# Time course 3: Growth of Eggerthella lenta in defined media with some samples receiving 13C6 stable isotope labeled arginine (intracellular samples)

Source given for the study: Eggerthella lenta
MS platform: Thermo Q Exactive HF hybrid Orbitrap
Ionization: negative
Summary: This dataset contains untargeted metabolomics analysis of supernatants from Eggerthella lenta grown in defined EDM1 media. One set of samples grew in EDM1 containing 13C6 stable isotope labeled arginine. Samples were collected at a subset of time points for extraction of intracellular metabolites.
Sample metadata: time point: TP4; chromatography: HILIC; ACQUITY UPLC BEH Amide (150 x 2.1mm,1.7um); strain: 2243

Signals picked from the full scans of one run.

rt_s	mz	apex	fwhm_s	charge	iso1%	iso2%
602	90.988	5.2e4	9	-	-	-
603	248.922	8.5e4	22	-	-	-
604	199.851	1.2e4	27	-	-	-
604	412.884	4.6e4	19	-	-	-
605	311.002	2.0e5	9	1	8	9
605	116.921	1.3e5	36	-	-	-
605	292.924	7.1e4	18	-	-	-
605	96.988	4.2e4	13	-	-	-
605	189.932	2.3e4	36	-	-	-
606	132.946	1.4e4	24	-	-	-
607	61.980	2.9e4	11	-	-	-
607	115.898	1.8e4	31	-	-	-
608	620.055	1.9e4	4	-	-	-
608	116.905	1.8e4	58	-	-	-
608	195.906	1.5e4	25	-	-	-
608	466.802	1.3e4	23	-	-	-
608	216.929	1.4e5	24	-	-	-
608	176.936	1.0e5	24	-	-	-
608	314.906	1.0e5	24	-	-	-
608	194.906	8.4e4	27	-	-	-
608	213.880	4.4e4	27	-	-	-
608	336.888	3.6e4	23	-	-	-
608	294.872	3.3e4	29	-	-	-
608	434.866	2.2e4	20	-	-	-
608	444.820	1.7e4	19	-	-	-
608	262.922	1.3e4	23	-	-	-
609	158.979	1.6e5	34	-	-	-
609	118.051	1.6e5	8	-	-	-
609	111.020	1.4e5	22	-	-	-
609	316.854	3.5e4	27	-	-	-
609	284.916	3.4e4	26	-	-	-
609	346.843	2.4e4	20	-	-	-
609	231.996	1.7e4	12	-	-	-
609	266.882	1.5e4	11	-	-	-
609	117.043	1.5e4	23	-	-	-
609	296.872	1.3e4	22	-	-	-
610	160.976	2.3e4	30	-	-	-
611	116.906	1.5e4	20	-	-	-
612	595.665	2.6e4	4	2	59	-
612	91.000	1.8e4	18	-	-	-
612	91.019	4.7e4	3	-	-	-
613	111.020	1.3e5	5	-	-	-
613	96.966	1.2e4	21	-	-	-
613	130.984	1.2e4	25	-	-	-
614	181.947	5.3e4	27	-	-	-
614	368.825	1.2e4	22	-	-	-
615	96.987	3.1e4	9	-	-	-
615	159.979	2.3e4	30	-	-	-
615	210.950	2.0e4	25	-	-	-
615	115.943	2.0e4	40	-	-	-
615	215.877	1.8e4	26	-	-	-
615	118.051	1.2e5	8	-	-	-
616	130.051	1.4e5	3	-	-	-
616	177.903	1.7e4	54	-	-	-
616	154.905	1.3e4	23	-	-	-
618	99.926	7.9e4	50	-	-	-
618	91.006	3.9e4	6	-	-	-
618	96.988	2.7e4	6	-	-	-
618	524.627	2.1e4	3	-	-	-
619	96.960	2.0e5	8	-	-	-
619	154.928	1.4e4	20	-	-	-
619	115.945	1.4e4	6	-	-	-
623	61.979	2.9e4	19	-	-	-
623	61.989	1.7e4	3	-	-	-
623	116.996	1.5e4	41	-	-	-
624	111.020	1.2e5	6	-	-	-
625	89.025	2.0e5	5	-	-	-
626	212.017	1.5e4	25	-	-	-
627	96.960	8.7e4	6	-	-	-
627	243.918	1.4e4	35	-	-	-
628	99.926	7.3e4	3	-	-	-
630	248.910	3.8e4	42	-	-	-
630	294.915	2.2e4	37	-	-	-
630	330.871	1.6e4	21	-	-	-
630	300.881	1.3e4	32	-	-	-
630	226.928	8.3e4	34	-	-	-
630	242.944	5.0e4	48	-	-	-
630	398.858	1.5e4	22	-	-	-
630	164.927	1.4e4	34	-	-	-
630	223.909	1.3e4	22	-	-	-
631	304.914	4.7e4	29	-	-	-
631	278.899	3.3e4	35	-	-	-
632	346.886	2.0e4	23	-	-	-
633	99.926	7.4e4	45	-	-	-
633	91.019	4.4e4	5	-	-	-
633	61.997	2.4e4	18	-	-	-
633	174.998	1.9e4	5	-	-	-
634	100.934	1.7e5	16	-	-	-
634	96.960	8.3e4	17	-	-	-
634	129.056	8.1e4	11	-	-	-
634	208.917	2.3e4	42	-	-	-
634	174.913	2.0e4	14	-	-	-
634	129.936	1.8e4	47	-	-	-
634	378.868	1.6e4	26	-	-	-
634	146.961	3.5e4	30	-	-	-
634	310.931	1.7e4	56	-	-	-
634	316.897	1.6e4	42	-	-	-
635	178.949	3.3e4	36	-	-	-
635	310.880	2.1e4	22	-	-	-
636	176.960	1.7e4	34	-	-	-
